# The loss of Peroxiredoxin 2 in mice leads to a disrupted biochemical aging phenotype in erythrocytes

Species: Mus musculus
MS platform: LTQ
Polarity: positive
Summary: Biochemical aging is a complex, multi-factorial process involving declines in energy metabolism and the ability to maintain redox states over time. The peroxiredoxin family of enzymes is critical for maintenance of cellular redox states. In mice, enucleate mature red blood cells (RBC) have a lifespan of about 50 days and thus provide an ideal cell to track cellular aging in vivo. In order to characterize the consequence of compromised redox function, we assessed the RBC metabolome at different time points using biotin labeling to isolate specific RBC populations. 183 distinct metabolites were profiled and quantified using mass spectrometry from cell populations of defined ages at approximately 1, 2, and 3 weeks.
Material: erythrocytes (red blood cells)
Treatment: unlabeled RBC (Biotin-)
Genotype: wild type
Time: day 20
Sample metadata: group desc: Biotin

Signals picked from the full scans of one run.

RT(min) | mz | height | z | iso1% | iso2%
6.24 | 852.2 | 1.9e5 | - | - | -
6.24 | 806.4 | 1.7e5 | 1 | 75 | -
6.24 | 857.7 | 1.2e5 | 1 | 69 | -
6.24 | 441.3 | 1.0e5 | - | - | -
6.24 | 477.9 | 8.8e4 | 1 | 51 | -
6.24 | 611.2 | 8.5e4 | - | - | -
6.25 | 419.0 | 1.9e6 | 1 | 26 | 6
6.25 | 853.4 | 7.0e5 | - | - | -
6.25 | 829.3 | 2.0e5 | - | - | -
6.25 | 186.9 | 8.7e4 | - | - | -
6.25 | 826.0 | 7.3e4 | - | - | -
6.25 | 435.7 | 5.1e5 | 1 | 19 | -
6.25 | 853.9 | 3.3e5 | 1 | 65 | 22
6.25 | 434.0 | 1.5e5 | - | - | -
6.25 | 155.1 | 8.2e4 | - | - | -
6.25 | 825.0 | 7.6e4 | - | - | -
6.25 | 163.1 | 6.5e4 | - | - | -
6.26 | 435.1 | 3.7e5 | - | - | -
6.26 | 636.2 | 2.8e5 | 1 | 43 | 14
6.26 | 764.3 | 1.2e5 | 1 | 69 | 23
6.27 | 411.1 | 1.2e5 | - | - | -
6.27 | 811.4 | 9.0e4 | - | - | -
6.27 | 854.3 | 4.3e5 | - | - | -
6.27 | 852.6 | 3.0e5 | - | - | -
6.27 | 828.1 | 7.6e4 | - | - | -
6.27 | 858.3 | 6.7e4 | - | - | -
6.27 | 851.5 | 6.3e4 | - | - | -
6.28 | 164.9 | 3.6e5 | - | - | -
6.28 | 196.8 | 2.1e5 | - | - | -
6.29 | 204.1 | 1.4e5 | - | - | -
6.29 | 453.9 | 8.0e4 | - | - | -
6.30 | 394.5 | 2.0e5 | - | - | -
6.32 | 246.0 | 1.2e5 | 1 | 25 | -
6.32 | 203.1 | 9.0e4 | - | - | -
6.33 | 324.3 | 1.7e5 | 1 | 26 | -
6.33 | 336.9 | 1.1e5 | - | - | -
6.33 | 172.1 | 7.5e4 | - | - | -
6.33 | 198.0 | 1.6e5 | - | - | -
6.33 | 202.0 | 9.3e4 | - | - | -
6.34 | 411.4 | 1.2e5 | - | - | -
6.36 | 195.2 | 1.2e5 | - | - | -
6.37 | 336.8 | 1.1e5 | 1 | 30 | -
6.41 | 147.1 | 7.4e4 | - | - | -
6.41 | 185.1 | 7.3e4 | - | - | -
6.41 | 186.1 | 6.4e4 | - | - | -
6.42 | 151.1 | 2.3e5 | - | - | -
6.42 | 182.0 | 1.3e5 | - | - | -
6.42 | 150.1 | 8.6e4 | - | - | -
6.43 | 195.8 | 7.4e5 | - | - | -
6.44 | 169.1 | 1.0e5 | - | - | -
6.45 | 135.1 | 1.7e5 | - | - | -
6.45 | 152.1 | 1.0e5 | - | - | -
6.47 | 164.0 | 1.6e5 | - | - | -
6.47 | 168.1 | 8.1e4 | - | - | -
6.54 | 194.0 | 7.0e4 | - | - | -
6.54 | 394.4 | 7.7e4 | - | - | -
6.56 | 195.2 | 1.1e5 | - | - | -
6.60 | 209.8 | 1.0e5 | - | - | -
7.13 | 148.1 | 6.4e4 | - | - | -
7.33 | 148.1 | 8.2e4 | - | - | -
